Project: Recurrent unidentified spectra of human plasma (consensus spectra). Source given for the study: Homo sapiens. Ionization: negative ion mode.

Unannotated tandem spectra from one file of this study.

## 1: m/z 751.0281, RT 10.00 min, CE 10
peak_mz = [121.0288, 165.0186, 166.0219, 584.9986, 586.0051]
ab = [0.02, 1.00, 0.04, 0.35, 0.07]

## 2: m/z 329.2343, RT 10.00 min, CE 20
peak_mz = [165.0186, 187.0007, 247.8908, 247.9411, 248.8938, 249.8877, 284.9421, 285.9026, 291.8809, 292.8835, 293.8787, 302.9527, 329.2329]
ab = [0.03, 0.03, 0.05, 0.01, 0.02, 0.02, 0.01, 0.03, 0.07, 0.02, 0.04, 0.07, 1.00]

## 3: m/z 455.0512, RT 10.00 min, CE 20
peak_mz = [112.9846, 126.9043, 174.9553, 188.9484, 277.0387, 305.0335, 318.9068, 318.9279, 341.9602, 347.0444, 386.9149, 409.0446, 410.0483, 455.0503]
ab = [0.03, 0.06, 0.06, 0.02, 0.04, 0.04, 0.20, 0.05, 0.02, 0.07, 0.05, 1.00, 0.15, 0.58]

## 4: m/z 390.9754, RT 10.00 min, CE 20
peak_mz = [165.0190, 254.9884, 339.0160, 364.9951, 365.9986, 390.9745]
ab = [0.05, 0.03, 0.02, 0.88, 0.09, 1.00]

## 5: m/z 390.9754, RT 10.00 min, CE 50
peak_mz = [121.0292, 194.9972, 234.9898, 339.0159, 340.0194, 364.9952]
ab = [0.03, 0.06, 0.04, 1.00, 0.10, 0.03]

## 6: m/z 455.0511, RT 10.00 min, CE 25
peak_mz = [112.9843, 126.9039, 174.9554, 188.9481, 251.0229, 274.9168, 277.0389, 279.0173, 293.0336, 305.0337, 307.0130, 307.0493, 318.8678, 318.9068, 318.9278, 321.0283, 341.9592, 347.0444, 348.0473, 409.0446, 410.0484, 455.0505]
ab = [0.04, 0.06, 0.09, 0.05, 0.06, 0.03, 0.14, 0.02, 0.09, 0.13, 0.09, 0.04, 0.02, 0.16, 0.09, 0.03, 0.04, 0.21, 0.03, 1.00, 0.17, 0.20]

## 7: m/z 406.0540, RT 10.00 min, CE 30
peak_mz = [278.1295, 279.1330, 326.0965, 358.0864, 359.0895, 406.0534]
ab = [0.64, 0.10, 0.08, 1.00, 0.17, 0.04]

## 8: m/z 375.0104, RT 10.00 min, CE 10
peak_mz = [121.0291, 165.0189, 166.0222, 247.9415, 355.0035, 375.0099]
ab = [0.04, 1.00, 0.05, 0.03, 0.15, 0.82]

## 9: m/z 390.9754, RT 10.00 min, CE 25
peak_mz = [165.0190, 220.9764, 254.9885, 339.0159, 364.9951, 365.9985, 390.9745]
ab = [0.02, 0.02, 0.02, 0.10, 1.00, 0.11, 0.29]

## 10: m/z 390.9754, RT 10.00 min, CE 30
peak_mz = [220.9764, 339.0159, 340.0193, 364.9951, 365.9985, 390.9744]
ab = [0.02, 0.37, 0.03, 1.00, 0.11, 0.08]

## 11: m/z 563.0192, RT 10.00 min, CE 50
peak_mz = [121.0291, 122.0323, 161.0216, 165.0187, 187.0009, 188.0043, 226.9936, 265.0479, 266.0512, 267.0241, 311.0138, 326.9750, 345.0329, 346.0362, 355.0034, 371.0120, 372.0154, 396.9912]
ab = [0.62, 0.03, 0.28, 0.03, 0.78, 0.05, 0.04, 0.35, 0.04, 0.16, 0.11, 0.06, 0.54, 0.06, 0.04, 1.00, 0.13, 0.03]

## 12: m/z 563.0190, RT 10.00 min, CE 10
peak_mz = [165.0188, 396.9911, 397.9945]
ab = [0.03, 1.00, 0.13]
